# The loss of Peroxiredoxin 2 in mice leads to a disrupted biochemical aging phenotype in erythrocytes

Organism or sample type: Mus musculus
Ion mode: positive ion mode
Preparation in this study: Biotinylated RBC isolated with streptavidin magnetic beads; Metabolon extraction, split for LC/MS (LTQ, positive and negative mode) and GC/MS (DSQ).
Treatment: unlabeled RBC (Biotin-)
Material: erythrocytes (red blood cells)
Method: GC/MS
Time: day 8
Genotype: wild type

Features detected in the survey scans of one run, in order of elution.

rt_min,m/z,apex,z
3.65,54.2,1.2e5,-
3.66,85.4,2.3e5,-
3.66,51.1,7.8e4,-
3.66,52.1,7.3e4,-
3.66,56.1,2.9e5,-
3.66,105.1,1.2e5,-
3.66,50.4,7.5e4,-
3.67,86.0,2.5e5,-
3.67,57.1,1.7e5,-
3.67,102.0,1.4e5,-
3.67,84.2,1.3e5,-
3.67,98.1,8.5e4,-
3.67,68.3,6.9e4,-
3.67,128.4,2.2e5,-
3.67,100.0,2.1e5,-
3.67,173.1,1.9e5,1
3.67,157.3,1.6e5,-
3.67,156.2,1.1e5,-
3.67,101.0,1.1e5,-
3.67,114.1,9.6e4,-
3.67,172.2,8.4e4,-
3.67,102.2,1.0e5,-
3.67,60.1,8.9e4,-
3.69,194.1,6.2e4,-
3.69,280.4,2.7e5,-
3.69,264.9,1.9e5,-
3.69,249.1,1.3e5,-
3.69,96.1,8.6e4,-
3.69,79.0,7.1e4,-
3.69,208.1,3.1e5,-
3.69,120.1,2.0e5,-
3.69,193.1,1.9e5,-
3.69,248.6,1.2e5,-
3.69,266.2,1.0e5,-
3.69,267.3,6.5e4,-
3.70,209.1,1.6e5,-
3.70,279.3,7.5e4,-
3.70,99.5,6.7e4,-
3.70,170.1,1.0e5,-
3.71,260.8,7.3e4,-
3.71,117.0,3.1e5,-
3.71,115.1,2.3e5,-
3.71,146.3,1.9e5,-
3.71,135.0,1.4e5,-
3.71,173.1,1.0e5,-
3.71,144.5,9.7e4,-
3.71,88.0,8.0e4,-
3.71,102.1,7.9e4,-
3.71,104.3,7.5e4,-
3.72,134.0,3.1e5,-
3.72,71.1,2.9e5,-
3.72,217.9,2.7e5,-
3.72,145.1,2.6e5,-
3.72,103.0,2.6e5,-
3.72,204.0,2.6e5,-
3.72,87.1,2.6e5,-
3.72,119.1,1.8e5,-
3.72,95.0,1.5e5,-
3.72,83.3,1.3e5,-
3.72,203.3,1.3e5,-
3.72,85.1,1.2e5,-
3.72,116.1,1.2e5,-
3.72,217.3,1.1e5,-
3.72,95.9,1.0e5,-
3.72,101.0,9.1e4,-
3.72,161.1,8.9e4,-
3.72,159.1,8.8e4,-
3.72,80.1,8.5e4,-
3.72,118.0,8.3e4,-
3.72,247.2,8.2e4,-
3.72,103.9,8.1e4,-
3.72,187.0,6.6e4,-
3.73,57.2,1.1e5,-
3.75,144.3,6.8e4,-
3.76,63.1,7.9e4,-
3.76,96.0,9.4e4,-
3.76,104.3,6.5e4,-
3.76,265.1,6.4e4,-
3.77,104.8,9.1e4,-
3.78,242.1,8.1e4,-
3.78,105.2,7.4e4,-
3.78,130.3,6.3e4,-
3.78,282.2,1.1e5,-
3.78,119.3,8.5e4,-
3.79,145.7,7.9e4,-
3.80,187.5,7.5e4,-
3.81,206.2,1.1e5,-
3.81,187.2,8.6e4,-
3.81,50.4,6.7e4,-
3.81,283.1,7.7e4,-
3.82,280.3,7.7e4,-
3.83,116.0,9.8e4,-
3.84,205.8,7.3e4,-
3.84,117.1,1.0e5,-
3.85,130.7,9.5e4,-
3.85,142.3,1.1e5,-
3.85,143.1,7.2e4,-
3.85,156.0,6.9e4,-
3.86,187.8,1.9e5,-
3.86,267.2,6.5e4,-
3.87,198.2,2.0e5,-
3.87,169.2,1.8e5,-
3.87,84.3,9.7e4,-
3.87,125.2,7.2e4,-
3.88,70.1,2.1e5,-
3.88,78.1,1.9e5,-
3.88,55.2,1.5e5,-
3.88,114.4,1.4e5,-
3.88,68.3,1.3e5,-
3.88,168.3,7.8e4,-
3.88,145.9,7.4e4,-
3.88,51.2,6.2e4,-
3.88,71.1,2.2e5,-
3.88,85.0,2.1e5,-
3.88,54.2,9.9e4,-
3.88,113.6,9.1e4,-
3.89,133.1,9.6e4,-
3.89,99.4,7.2e4,-
3.89,209.2,1.4e5,-
3.90,87.3,6.8e4,-
3.90,119.1,1.2e5,-
3.90,104.0,7.1e4,-
3.90,265.1,6.9e4,-
3.90,102.9,6.8e4,-
3.90,117.1,6.3e4,-
3.91,120.1,2.8e5,1
3.91,105.1,2.8e5,1
3.91,149.1,1.1e5,-
3.91,190.2,7.5e4,-
3.91,66.1,7.2e4,-
3.94,96.1,9.3e4,-
3.95,83.7,6.7e4,-
3.95,130.2,9.2e4,-
3.95,172.2,9.2e4,-
3.95,61.1,8.1e4,-
3.95,119.1,7.8e4,-
3.96,157.1,2.8e5,-
3.96,59.0,1.7e5,-
3.96,55.0,7.3e4,-
3.96,130.8,1.1e5,-
3.96,99.7,1.1e5,-
3.97,131.1,1.1e5,-
3.98,187.5,8.3e4,-
3.99,282.1,6.9e4,-
3.99,119.0,6.4e4,-
4.01,206.4,1.0e5,-
4.01,55.2,7.2e4,-
4.02,145.8,8.2e4,-
4.06,248.0,1.4e5,-
4.06,249.1,7.1e4,-
4.06,206.7,2.1e5,-
4.08,222.2,3.0e5,-
4.08,76.1,2.8e5,-
4.08,58.1,1.9e5,-
4.08,223.1,1.5e5,-
4.08,134.1,1.2e5,-
4.08,116.0,1.1e5,-
4.08,143.2,1.0e5,-
4.08,121.0,1.0e5,-
4.08,119.2,9.6e4,-
4.08,194.2,9.5e4,-
4.08,250.2,9.0e4,-
4.08,219.8,7.3e4,-
4.08,113.9,6.7e4,-
4.08,71.1,3.0e5,-
4.08,135.1,2.9e5,-
4.08,224.0,2.8e5,-
4.08,316.1,2.8e5,1
4.08,132.1,2.7e5,-
4.08,115.0,2.6e5,-
4.08,178.1,2.3e5,1
4.08,191.1,1.9e5,-
4.08,70.1,1.7e5,-
4.08,103.1,1.7e5,-
4.08,196.1,1.7e5,1
4.08,193.1,1.6e5,-
4.08,189.1,1.6e5,-
4.08,144.6,1.5e5,-
4.08,265.2,1.4e5,-
4.08,205.1,1.3e5,-
4.08,206.3,1.3e5,-
4.08,99.0,1.2e5,-
4.08,172.1,1.1e5,-
4.08,86.9,1.1e5,-
4.08,86.1,1.0e5,-
4.08,143.9,1.0e5,-
4.08,129.1,9.9e4,-
4.08,136.9,9.7e4,-
4.08,57.2,9.3e4,-
4.08,190.2,9.1e4,-
4.08,105.0,8.9e4,-
4.08,169.6,8.9e4,-
4.08,250.0,8.8e4,-
4.08,123.0,8.5e4,-
4.08,225.2,8.3e4,1
4.08,84.1,8.2e4,-
4.08,63.2,8.1e4,-
4.08,118.1,7.7e4,-
4.08,177.0,7.7e4,-
4.08,259.5,6.8e4,-
4.08,104.1,6.5e4,-
4.08,117.0,2.1e5,-
4.08,130.0,1.5e5,-
4.08,81.0,7.3e4,-
4.09,187.4,8.3e4,-
4.10,66.0,6.7e4,-
4.11,56.1,1.5e5,-
4.11,55.0,7.7e4,-
4.11,68.2,6.3e4,-
4.11,102.0,1.6e5,-
4.11,110.2,1.5e5,-
4.11,125.2,1.4e5,-
4.12,280.5,9.4e4,-
4.12,109.8,8.0e4,-
4.13,96.2,9.0e4,-
4.13,85.3,9.6e4,-
4.14,115.1,9.0e4,-
4.14,84.0,6.6e4,-
4.14,118.8,6.2e4,-
4.15,209.1,1.3e5,-
4.15,295.2,9.8e4,-
4.15,208.1,2.2e5,-
4.16,282.3,7.9e4,-
4.19,130.0,6.7e4,-
4.19,116.2,6.3e4,-
4.19,318.2,1.5e5,1
4.19,66.2,7.7e4,-
4.19,221.2,6.4e4,-
4.20,225.1,1.3e5,-
4.20,104.9,7.1e4,-
4.21,189.2,7.3e4,-
4.21,58.1,1.7e5,-
4.21,83.8,7.5e4,-
4.22,72.0,1.8e5,-
4.22,70.1,1.1e5,-
4.22,57.1,8.1e4,-
4.22,55.1,7.9e4,-
4.22,85.3,8.1e4,-
4.23,187.2,1.0e5,-
4.23,172.2,8.0e4,-
4.24,96.1,7.4e4,-
4.24,206.5,1.7e5,-
4.24,117.1,9.1e4,-
4.25,71.4,7.1e4,-
4.25,205.0,6.5e4,-
4.26,133.2,6.9e4,-
4.27,242.3,6.4e4,1
4.27,282.1,7.7e4,-
4.28,132.8,7.8e4,-
4.30,57.1,2.2e5,-
4.30,84.1,9.2e4,-
4.30,146.3,7.3e4,-
4.30,205.8,7.2e4,-
4.30,116.3,6.9e4,-
4.31,209.1,1.3e5,-
4.31,295.2,8.4e4,-
4.32,170.1,7.4e4,-
4.33,173.1,1.8e5,-
4.33,60.2,7.3e4,-
4.34,100.1,3.2e5,-
4.34,172.2,6.6e4,-
4.35,96.1,8.3e4,-
4.35,206.2,8.0e4,-
4.36,114.2,3.0e5,-
4.36,65.2,2.8e5,-
4.36,203.0,2.6e5,1
4.36,86.1,2.2e5,-
4.36,218.0,2.1e5,-
4.36,143.1,1.7e5,-
4.36,53.1,1.6e5,-
4.36,151.1,1.5e5,-
4.36,113.2,1.4e5,-
4.36,78.0,6.8e4,-
4.36,64.1,6.2e4,-
4.36,203.2,3.1e5,1
4.36,88.9,3.0e5,-
4.36,56.1,2.9e5,-
4.36,105.1,2.8e5,1
4.36,51.2,2.0e5,-
4.36,186.9,1.6e5,-
4.36,85.1,1.4e5,-
4.36,54.1,1.0e5,-
4.36,99.1,1.0e5,-
4.36,186.2,1.0e5,-
4.36,104.1,7.9e4,-
4.36,121.0,6.7e4,-
4.37,187.3,1.2e5,-
4.37,112.7,1.1e5,-
4.37,94.2,8.6e4,-
4.38,170.1,7.3e4,-
4.39,93.0,6.8e4,-
4.40,130.4,6.3e4,-
4.40,84.3,7.8e4,-
4.41,66.2,1.0e5,-
4.41,146.2,1.0e5,-
4.42,56.4,7.3e4,-
4.42,220.5,7.1e4,-
4.42,205.2,6.3e4,-
4.42,102.9,9.2e4,-
4.42,280.7,9.1e4,-
4.43,145.9,9.0e4,-
4.44,283.1,6.4e4,-
4.45,68.5,6.3e4,-
4.46,206.5,1.8e5,-
4.46,190.2,8.9e4,-
4.46,148.1,1.8e5,-
4.46,191.2,1.7e5,-
4.46,100.0,1.6e5,-
4.46,272.2,1.4e5,-
4.46,56.1,1.2e5,-
4.46,71.2,1.1e5,-
4.46,58.0,9.6e4,-
4.46,133.1,8.8e4,-
4.46,242.0,8.4e4,-
4.46,78.0,6.8e4,-
4.46,57.0,6.6e4,-
4.47,318.1,2.3e5,-
4.47,193.1,1.5e5,-
4.47,59.1,1.4e5,-
4.47,149.1,1.2e5,-
4.47,70.2,1.1e5,-
4.47,319.1,1.0e5,1
4.47,151.1,9.2e4,-
4.47,187.5,6.4e4,-
4.47,221.3,8.4e4,-
4.47,66.1,7.4e4,-
4.47,100.2,7.0e4,-
4.48,205.3,7.3e4,-
4.49,144.3,7.0e4,-
4.49,96.2,1.1e5,-
4.50,160.1,3.1e5,-
4.50,102.2,9.7e4,-
4.50,118.1,9.2e4,-
4.50,86.1,8.2e4,-
4.50,170.1,7.8e4,-
4.50,161.1,1.1e5,-
4.50,101.8,8.7e4,-
4.50,205.6,6.4e4,-
4.51,133.1,8.2e4,-
4.51,132.2,6.6e4,-
4.52,71.7,1.5e5,-
4.54,84.1,7.1e4,-
4.55,146.5,1.3e5,-
4.56,68.7,1.0e5,-
4.58,71.2,7.6e4,-
4.58,206.4,6.4e4,-
4.58,187.4,8.0e4,-
4.61,148.1,1.8e5,-
4.61,189.2,8.2e4,-
4.61,131.4,8.0e4,-
4.61,58.2,9.0e4,-
4.61,217.3,7.7e4,-
4.63,209.2,1.1e5,1
4.64,206.4,1.2e5,-
4.64,86.3,6.6e4,-
4.64,163.1,7.9e4,-
4.64,68.6,6.2e4,-
4.64,133.1,1.3e5,-
4.64,190.2,9.6e4,-
4.64,278.2,6.5e4,-
4.65,193.2,1.1e5,-
4.65,209.0,8.8e4,-
4.67,282.0,7.6e4,-
4.69,117.0,6.6e4,-
4.69,101.1,2.7e5,-
4.69,141.3,1.3e5,-
4.69,141.8,2.9e5,-
4.69,203.2,2.8e5,1
4.69,61.0,9.8e4,-
4.69,103.1,9.0e4,-
4.69,187.2,7.7e4,-
4.69,102.1,6.4e4,-
4.70,115.9,1.6e5,-
4.72,62.2,1.1e5,-
4.72,254.3,9.9e4,-
4.72,241.0,7.4e4,-
4.72,144.1,7.4e4,-
4.73,54.1,3.2e5,-
4.73,126.4,3.1e5,-
4.73,83.1,2.9e5,-
4.73,131.1,2.8e5,-
4.73,99.1,2.7e5,-
4.73,68.3,2.2e5,-
4.73,107.1,2.0e5,-
4.73,270.3,1.8e5,1
4.73,119.0,1.6e5,-
4.73,50.4,1.4e5,-
4.73,97.1,1.2e5,-
4.73,195.0,1.1e5,-
4.73,134.2,1.0e5,-
4.73,193.2,9.9e4,-
4.73,81.2,9.6e4,-
4.73,105.5,8.6e4,-
4.73,135.0,8.0e4,-
4.73,80.4,7.8e4,-
4.73,53.2,7.7e4,-
4.73,196.6,2.9e5,-
4.73,149.1,1.8e5,1
4.73,104.1,1.4e5,-
4.73,169.0,1.2e5,-
